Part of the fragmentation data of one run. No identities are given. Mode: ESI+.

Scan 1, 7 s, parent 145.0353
major, 15-100%:
84.960,102.970,122.019
minor, 0-15%:
56.965,97.008,99.044,100.112,120.981,121.966

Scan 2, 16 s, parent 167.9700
major, 15-100%:
84.960,102.970,128.019
minor, 0-15%:
64.016,100.024,110.009,118.035,120.981,143.997,146.030

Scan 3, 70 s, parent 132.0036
major, 15-100%:
72.937,90.903,90.948,99.003,113.964,122.019
minor, 0-15%:
71.930,74.931,84.960,86.096,87.004,88.004,88.023,89.940,97.008,107.950,108.958,125.961

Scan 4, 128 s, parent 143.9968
major, 15-100%:
79.018,84.960,88.023,102.970,122.019
minor, 0-15%:
56.965,70.013,85.040,120.024,120.981,121.966

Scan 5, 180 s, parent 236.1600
major, 15-100%:
236.161
minor, 0-15%:
57.070,70.065,83.022,84.960,172.977

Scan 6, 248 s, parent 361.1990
major, 15-100%:
80.948,361.199
minor, 0-15%:
74.980,164.065,192.169,335.369

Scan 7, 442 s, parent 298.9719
major, 15-100%:
90.977,162.998,184.889
minor, 0-15%:
87.044,135.004,230.986

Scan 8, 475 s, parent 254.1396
major, 15-100%:
87.044,254.141
minor, 0-15%:
50.018,118.972,144.187,191.231,195.986,213.064

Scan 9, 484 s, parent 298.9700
major, 15-100%:
90.977,162.998,184.889
minor, 0-15%:
87.044,230.985

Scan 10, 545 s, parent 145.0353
major, 15-100%:
84.960,102.970,122.019
minor, 0-15%:
56.965,97.008,99.044,120.981,121.966

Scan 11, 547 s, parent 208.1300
major, 15-100%:
84.960,102.970,125.987,143.997,149.060,184.970,208.134
minor, 0-15%:
120.981,121.064,166.930,174.985,185.928,203.938

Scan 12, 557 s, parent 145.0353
major, 15-100%:
84.960,102.970,122.019
minor, 0-15%:
56.965,97.008,99.044,120.981,121.966

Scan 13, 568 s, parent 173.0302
major, 15-100%:
90.903,122.019,131.930,148.977,149.941,150.014
minor, 0-15%:
84.960,89.940,107.950,108.914,125.961,130.967,132.004,149.961,149.979,167.951

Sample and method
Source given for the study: environmental samples
Instrument: Q Exactive
Study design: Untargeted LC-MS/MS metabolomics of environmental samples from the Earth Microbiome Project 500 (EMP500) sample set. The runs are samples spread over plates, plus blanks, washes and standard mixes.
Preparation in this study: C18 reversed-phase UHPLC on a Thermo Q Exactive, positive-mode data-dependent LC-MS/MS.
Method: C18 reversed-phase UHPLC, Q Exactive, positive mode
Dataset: EMP 500 Metabolomics
Keywords: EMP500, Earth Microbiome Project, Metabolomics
